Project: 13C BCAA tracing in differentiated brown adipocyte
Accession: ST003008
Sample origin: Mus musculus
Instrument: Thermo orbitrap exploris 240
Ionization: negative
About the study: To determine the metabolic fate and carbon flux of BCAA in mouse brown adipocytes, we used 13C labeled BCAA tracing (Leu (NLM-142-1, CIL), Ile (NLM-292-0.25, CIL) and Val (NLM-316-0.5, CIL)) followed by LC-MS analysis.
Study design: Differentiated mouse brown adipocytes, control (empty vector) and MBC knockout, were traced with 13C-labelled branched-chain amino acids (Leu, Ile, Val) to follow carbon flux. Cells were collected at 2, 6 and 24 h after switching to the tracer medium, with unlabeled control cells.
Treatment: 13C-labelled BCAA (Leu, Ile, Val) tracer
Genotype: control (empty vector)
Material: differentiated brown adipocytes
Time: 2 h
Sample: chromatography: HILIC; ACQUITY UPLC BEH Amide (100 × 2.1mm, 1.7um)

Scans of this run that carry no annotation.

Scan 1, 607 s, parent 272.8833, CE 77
99.9258 (35), 116.9286 (100), 154.9472 (3), 254.8717 (4), 272.8833 (17)

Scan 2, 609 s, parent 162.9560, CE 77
50.9248 (3), 109.9420 (19), 118.9926 (75), 135.9452 (100)

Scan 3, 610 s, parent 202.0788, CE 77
51.1297 (39), 52.1400 (35), 52.7974 (35), 59.0139 (41), 61.6415 (35), 75.8001 (34), 82.9449 (35), 92.5277 (36), 137.9408 (100), 145.3760 (36)

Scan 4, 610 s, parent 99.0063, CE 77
46.0352 (3), 54.0134 (3), 56.8913 (3), 59.0139 (100), 99.0091 (9)

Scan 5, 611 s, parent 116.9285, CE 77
42.9871 (1), 56.0659 (1), 59.0138 (5), 99.9258 (30), 116.9286 (100)

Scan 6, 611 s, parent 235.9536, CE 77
61.9884 (100)

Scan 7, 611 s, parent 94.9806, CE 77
76.9701 (100), 94.9806 (72)

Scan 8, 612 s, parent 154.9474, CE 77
59.0138 (100), 76.9700 (24), 78.9590 (15), 154.9474 (93)

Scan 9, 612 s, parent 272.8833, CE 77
99.9258 (35), 116.9286 (100), 154.9477 (4), 254.8717 (4), 272.8833 (18)

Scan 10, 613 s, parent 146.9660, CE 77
61.9884 (100)

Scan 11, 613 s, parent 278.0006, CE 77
55.9327 (5), 61.9884 (100), 64.8993 (5), 78.9591 (5), 145.1146 (4), 167.0052 (4), 167.9446 (4), 215.9138 (6), 239.1111 (4), 259.9212 (14)

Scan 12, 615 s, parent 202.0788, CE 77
50.9237 (69), 51.0786 (76), 137.9402 (100), 149.8663 (85)

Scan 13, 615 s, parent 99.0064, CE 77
41.9986 (5), 56.9800 (4), 59.0139 (100), 84.9208 (4)

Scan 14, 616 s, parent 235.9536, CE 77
61.9883 (100)

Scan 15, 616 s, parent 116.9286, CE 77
51.0068 (1), 59.0138 (3), 99.9258 (31), 116.9286 (100)

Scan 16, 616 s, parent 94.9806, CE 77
76.9700 (100), 94.9806 (74)

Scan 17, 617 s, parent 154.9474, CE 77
59.0138 (100), 76.9700 (17), 78.9591 (8), 154.9474 (78)

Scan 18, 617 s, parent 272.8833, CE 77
99.9258 (36), 116.9286 (100), 154.9474 (4), 254.8717 (4), 272.8833 (16)

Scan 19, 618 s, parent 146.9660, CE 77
45.9935 (3), 61.9883 (100)

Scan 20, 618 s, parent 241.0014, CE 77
54.9341 (59), 174.8729 (49), 241.0018 (100)

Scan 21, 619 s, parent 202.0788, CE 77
55.2444 (48), 60.5544 (62), 76.2365 (51), 83.2694 (48), 88.2542 (47), 96.4300 (46), 98.5705 (49), 104.0619 (49), 137.9409 (100), 139.6729 (48), 165.7847 (47), 169.4650 (48)

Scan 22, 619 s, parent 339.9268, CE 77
61.9883 (100), 275.9357 (4)

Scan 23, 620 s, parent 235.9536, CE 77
61.9884 (100)

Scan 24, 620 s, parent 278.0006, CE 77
52.0745 (6), 55.9937 (5), 61.9884 (100), 215.9127 (6), 223.9450 (6), 241.9114 (9), 259.9207 (28)

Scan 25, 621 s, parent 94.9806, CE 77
75.9622 (4), 76.9701 (100), 94.9806 (89)

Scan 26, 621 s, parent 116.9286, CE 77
99.9258 (30), 116.9286 (100)

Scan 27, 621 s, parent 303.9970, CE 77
61.9884 (100), 86.9701 (4), 99.0783 (4), 184.2299 (4), 214.0682 (4), 240.0051 (6), 286.9167 (4)

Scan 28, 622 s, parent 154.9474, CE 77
59.0139 (100), 76.9701 (16), 78.9592 (4), 154.9475 (54)

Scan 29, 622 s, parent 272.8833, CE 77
99.9258 (37), 116.9286 (100), 154.9472 (4), 254.8723 (4), 272.8833 (16)

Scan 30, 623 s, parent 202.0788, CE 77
73.0294 (62), 123.0634 (53), 136.0568 (58), 137.9407 (100)

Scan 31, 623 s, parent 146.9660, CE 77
45.9934 (3), 61.9883 (100)

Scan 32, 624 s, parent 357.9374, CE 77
61.9883 (100), 258.9214 (3), 276.9318 (7)

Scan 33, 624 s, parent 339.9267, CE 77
61.9883 (100)

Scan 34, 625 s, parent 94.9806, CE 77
75.9622 (4), 76.9701 (100), 94.9806 (88)

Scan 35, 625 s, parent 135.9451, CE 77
66.0098 (3), 108.0455 (9), 109.9421 (100), 135.9452 (80)

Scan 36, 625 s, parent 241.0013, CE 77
53.9725 (44), 66.9414 (49), 210.8436 (44), 241.0019 (100)

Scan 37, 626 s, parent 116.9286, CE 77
59.0138 (1), 73.0295 (1), 99.9258 (31), 100.9259 (1), 116.9286 (100)

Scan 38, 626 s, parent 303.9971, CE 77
61.9883 (100)

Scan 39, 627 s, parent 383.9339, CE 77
61.9884 (100), 302.9285 (9)

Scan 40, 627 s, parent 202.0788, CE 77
46.1513 (27), 46.4001 (32), 51.1437 (28), 51.6849 (29), 61.9884 (34), 62.3119 (33), 80.5626 (30), 81.2229 (34), 83.1092 (31), 125.5678 (33), 137.9408 (100), 161.4895 (32)

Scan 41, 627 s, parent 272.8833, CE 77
99.9258 (36), 116.9286 (100), 154.9477 (5), 254.8727 (4), 272.8834 (14)

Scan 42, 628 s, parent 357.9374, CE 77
61.9883 (100), 258.9212 (3), 276.9315 (7)

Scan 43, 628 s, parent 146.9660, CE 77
45.9935 (4), 61.9884 (100)

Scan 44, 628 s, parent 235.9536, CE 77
61.9883 (100), 121.0409 (7)

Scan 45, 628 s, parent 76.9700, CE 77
59.9674 (7), 76.9701 (100)

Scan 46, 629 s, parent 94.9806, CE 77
76.9701 (100), 94.9806 (70)

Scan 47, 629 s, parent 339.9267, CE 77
61.9884 (100)

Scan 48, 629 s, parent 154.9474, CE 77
59.0139 (99), 76.9701 (22), 154.9475 (100)

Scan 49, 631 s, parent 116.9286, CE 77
99.9258 (29), 116.9286 (100)

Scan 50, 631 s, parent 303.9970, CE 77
61.9884 (100)

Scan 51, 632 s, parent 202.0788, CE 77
61.9884 (38), 66.0099 (35), 137.9405 (100), 159.0095 (39)

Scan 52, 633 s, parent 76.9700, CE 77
59.9673 (5), 76.9701 (100)

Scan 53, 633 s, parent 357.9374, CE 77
61.9883 (100), 258.9203 (4), 276.9319 (6)

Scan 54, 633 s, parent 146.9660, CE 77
45.9935 (4), 61.9883 (100)

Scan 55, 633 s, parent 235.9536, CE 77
61.9883 (100), 68.0143 (8), 100.8817 (7), 116.9286 (12), 119.0165 (8), 121.0408 (48), 122.0251 (9), 123.0330 (20), 177.0925 (10), 179.1198 (9), 192.1159 (9)

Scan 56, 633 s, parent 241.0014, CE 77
56.0546 (93), 152.0710 (100), 164.0432 (95)

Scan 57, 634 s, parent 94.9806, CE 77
76.9701 (100), 94.9806 (69)

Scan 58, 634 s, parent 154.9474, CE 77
59.0139 (81), 76.9701 (23), 94.9807 (3), 154.9475 (100)

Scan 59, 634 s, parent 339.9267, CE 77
61.9884 (100), 79.9574 (5)

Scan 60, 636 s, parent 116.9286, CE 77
99.9258 (31), 116.9286 (100)

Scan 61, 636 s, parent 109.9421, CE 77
41.9985 (4), 93.1093 (2), 109.9421 (100)

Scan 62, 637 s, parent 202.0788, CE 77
57.8596 (24), 59.8950 (24), 85.3011 (22), 116.0640 (22), 120.5551 (27), 137.9409 (100)

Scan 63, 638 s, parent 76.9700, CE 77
59.9673 (5), 76.9701 (100)
